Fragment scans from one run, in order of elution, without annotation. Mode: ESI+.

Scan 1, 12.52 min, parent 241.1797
[
54.939, 50
56.973, 100
67.015, 30
68.904, 64
80.987, 47
83.046, 47
93.049, 31
95.069, 71
99.102, 27
104.943, 35
111.063, 39
121.031, 47
123.082, 47
139.082, 22
141.025, 24
145.070, 25
156.997, 22
159.184, 35
185.114, 27
195.013, 36
213.073, 23
222.953, 45
]

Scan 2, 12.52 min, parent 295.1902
[
56.944, 5
72.990, 23
73.908, 8
86.914, 6
91.032, 21
92.104, 12
133.045, 10
134.114, 14
156.032, 3
222.122, 3
225.002, 41
226.072, 100
227.043, 7
227.986, 17
278.069, 5
]

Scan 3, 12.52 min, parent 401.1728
[
60.909, 13
68.906, 6
80.878, 6
105.117, 15
111.113, 7
119.086, 59
119.985, 23
123.047, 10
133.082, 27
148.908, 6
174.967, 15
202.064, 7
217.060, 5
226.964, 6
231.214, 7
241.171, 5
289.007, 14
322.903, 8
327.067, 11
345.216, 100
366.360, 7
383.193, 15
]

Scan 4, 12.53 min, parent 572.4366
[
71.086, 17
87.013, 21
89.083, 80
101.064, 22
109.065, 26
119.098, 16
122.910, 15
133.044, 100
175.168, 14
177.090, 25
189.203, 14
229.088, 18
239.173, 23
301.106, 15
305.149, 17
357.314, 17
371.260, 31
383.284, 89
413.385, 16
425.273, 12
439.911, 19
512.233, 16
]

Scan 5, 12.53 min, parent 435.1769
[
81.063, 5
98.977, 60
102.061, 9
119.069, 100
120.071, 95
121.020, 20
123.166, 10
135.001, 31
136.073, 29
136.973, 13
202.067, 11
202.941, 7
208.970, 5
211.105, 11
257.071, 7
267.055, 9
285.178, 6
323.068, 22
335.290, 15
375.167, 5
379.181, 7
417.236, 7
]

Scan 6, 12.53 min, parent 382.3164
[
57.018, 22
58.995, 98
69.030, 8
72.948, 6
87.051, 11
100.948, 10
111.087, 7
115.010, 11
123.159, 21
124.118, 44
138.113, 100
163.975, 8
173.008, 10
218.127, 6
267.027, 6
286.210, 8
320.002, 9
322.242, 7
354.062, 7
364.216, 11
365.104, 8
365.750, 6
]

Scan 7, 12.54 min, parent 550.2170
[
149.013, 36
166.967, 35
221.066, 80
222.032, 80
223.084, 62
224.085, 22
225.050, 68
226.010, 49
227.152, 45
239.044, 81
240.049, 100
240.966, 74
241.987, 37
296.041, 32
297.069, 36
298.097, 26
299.278, 20
301.215, 28
355.910, 23
370.978, 33
372.118, 50
535.235, 28
]

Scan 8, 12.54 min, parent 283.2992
[
54.946, 10
88.115, 38
119.137, 3
142.019, 100
]

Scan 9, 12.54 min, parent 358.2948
[
54.947, 5
99.015, 100
135.064, 7
161.066, 12
191.172, 70
225.070, 4
269.104, 16
]

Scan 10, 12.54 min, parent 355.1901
[
56.924, 9
73.081, 70
80.981, 4
85.050, 4
91.067, 66
95.090, 4
103.060, 5
119.083, 20
123.087, 3
133.099, 4
135.084, 10
145.020, 4
149.013, 4
157.100, 3
161.069, 7
173.081, 6
185.060, 7
249.196, 4
267.100, 6
268.909, 18
285.009, 100
337.262, 6
]

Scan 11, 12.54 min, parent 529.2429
[
73.972, 3
88.113, 4
100.062, 9
116.139, 38
119.054, 100
120.107, 36
123.162, 5
133.048, 3
135.064, 5
151.049, 3
369.175, 6
410.228, 3
435.872, 4
]

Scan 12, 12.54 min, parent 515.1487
[
82.937, 4
100.086, 100
101.055, 29
119.036, 46
120.074, 10
120.989, 6
123.036, 4
135.129, 4
147.062, 5
164.980, 4
224.974, 4
416.380, 3
420.981, 4
421.456, 4
455.481, 3
497.146, 5
]

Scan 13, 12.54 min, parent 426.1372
[
56.975, 18
100.994, 80
102.139, 26
119.070, 17
120.940, 24
124.071, 24
125.040, 17
138.070, 24
202.015, 26
210.087, 25
218.060, 20
223.131, 17
228.859, 100
271.054, 95
284.001, 20
284.744, 25
321.055, 18
325.916, 23
345.409, 36
348.941, 22
391.400, 25
409.033, 27
]

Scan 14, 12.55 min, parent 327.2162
[
57.017, 12
66.992, 5
81.076, 5
84.970, 5
95.018, 14
98.869, 100
105.043, 6
111.035, 8
123.065, 6
136.964, 5
153.052, 27
171.152, 5
175.084, 18
215.183, 5
228.075, 6
232.993, 31
239.293, 5
250.928, 20
267.061, 6
281.353, 5
308.963, 8
309.316, 6
]

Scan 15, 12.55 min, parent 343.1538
[
57.019, 16
71.065, 11
72.983, 45
81.081, 14
91.036, 53
93.048, 13
95.013, 11
99.053, 17
101.969, 11
105.104, 55
123.128, 29
142.936, 17
163.086, 100
172.967, 11
181.199, 10
199.029, 11
202.043, 21
215.183, 13
220.242, 11
240.096, 58
325.197, 25
327.009, 17
]

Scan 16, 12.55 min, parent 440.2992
[
98.995, 60
119.131, 100
123.054, 5
133.103, 5
352.110, 25
423.132, 3
]

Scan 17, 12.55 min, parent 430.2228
[
119.085, 100
123.085, 4
133.025, 9
134.060, 4
135.075, 11
216.110, 12
279.072, 5
359.912, 6
413.170, 4
]

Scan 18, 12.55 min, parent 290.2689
[
55.946, 4
56.949, 5
57.957, 4
74.011, 4
85.039, 3
99.030, 3
118.084, 4
119.986, 2
121.017, 2
122.075, 7
123.087, 3
142.975, 2
145.055, 2
168.080, 3
202.108, 2
216.168, 2
228.023, 2
234.261, 19
242.228, 36
272.240, 6
273.024, 2
290.271, 100
]

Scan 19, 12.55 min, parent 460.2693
[
120.100, 100
123.118, 18
133.083, 20
135.006, 23
136.100, 21
148.961, 62
167.026, 32
221.152, 16
223.121, 23
224.805, 14
225.134, 16
227.017, 31
238.854, 17
239.258, 15
240.144, 13
241.067, 37
281.093, 13
297.096, 17
298.961, 13
301.027, 44
415.055, 14
443.156, 16
]

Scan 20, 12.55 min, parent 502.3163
[
88.086, 100
89.064, 16
119.095, 16
120.108, 8
121.156, 6
123.049, 4
135.135, 4
149.000, 5
166.967, 4
299.088, 11
415.032, 4
416.277, 3
]

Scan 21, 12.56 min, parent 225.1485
[
54.927, 100
56.974, 8
69.016, 5
79.044, 11
81.048, 37
95.067, 5
105.037, 38
109.070, 5
123.013, 3
147.068, 7
165.081, 4
196.880, 3
197.232, 4
208.925, 4
210.967, 3
]

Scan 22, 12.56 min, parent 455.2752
[
81.028, 13
86.054, 45
112.009, 9
119.115, 17
123.119, 100
133.162, 8
167.140, 10
168.027, 64
179.052, 8
209.135, 8
211.183, 9
231.025, 18
237.052, 9
241.031, 8
251.177, 10
279.227, 12
295.211, 13
331.350, 8
395.248, 19
427.182, 8
437.130, 19
437.714, 10
]

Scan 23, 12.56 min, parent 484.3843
[
81.090, 42
84.113, 23
85.110, 24
89.063, 43
102.123, 87
133.095, 69
184.111, 32
195.090, 21
202.063, 100
203.043, 23
216.026, 49
227.182, 23
283.180, 34
284.101, 28
284.700, 62
285.169, 69
335.301, 70
335.667, 22
392.222, 22
407.067, 21
413.015, 95
467.375, 32
]

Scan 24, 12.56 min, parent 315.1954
[
56.975, 33
71.066, 20
81.014, 52
91.034, 100
92.080, 34
93.093, 23
95.087, 18
97.003, 34
102.096, 22
105.011, 21
109.072, 18
121.059, 47
123.119, 19
139.096, 82
148.967, 85
149.914, 20
150.894, 20
185.120, 27
187.017, 71
203.070, 66
225.035, 29
226.059, 62
]

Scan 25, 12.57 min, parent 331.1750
[
54.909, 9
71.038, 14
73.016, 9
83.053, 29
91.004, 5
97.105, 7
98.996, 100
101.061, 12
108.073, 31
116.945, 5
123.001, 9
161.034, 6
165.003, 7
174.976, 94
227.010, 10
229.102, 7
231.071, 22
257.106, 6
270.749, 5
271.181, 9
275.079, 26
313.245, 18
]

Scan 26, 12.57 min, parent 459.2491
[
91.047, 4
119.071, 100
120.058, 6
135.023, 13
149.003, 6
166.985, 6
216.173, 5
221.028, 3
222.071, 4
225.002, 8
238.925, 6
240.073, 5
246.066, 6
281.225, 3
299.112, 3
300.055, 7
415.207, 4
]

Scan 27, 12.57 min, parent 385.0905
[
73.047, 8
91.067, 8
99.036, 7
102.124, 4
119.094, 100
149.057, 9
167.011, 7
221.123, 19
224.996, 47
227.034, 7
239.067, 23
295.127, 6
299.060, 12
]

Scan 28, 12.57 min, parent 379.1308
[
56.986, 4
81.081, 4
123.096, 13
124.036, 22
135.990, 100
145.143, 3
162.002, 3
218.048, 7
239.036, 4
263.968, 3
286.117, 10
345.064, 4
362.276, 4
]

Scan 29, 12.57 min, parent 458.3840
[
119.033, 100
120.137, 42
127.095, 9
133.031, 4
203.048, 4
]

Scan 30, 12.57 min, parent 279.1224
[
57.024, 15
58.934, 3
68.964, 7
80.969, 4
86.915, 4
109.113, 3
121.055, 3
133.097, 8
148.985, 100
]

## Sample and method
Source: Homo sapiens
Instrument: Orbitrap Eclipse
Sample: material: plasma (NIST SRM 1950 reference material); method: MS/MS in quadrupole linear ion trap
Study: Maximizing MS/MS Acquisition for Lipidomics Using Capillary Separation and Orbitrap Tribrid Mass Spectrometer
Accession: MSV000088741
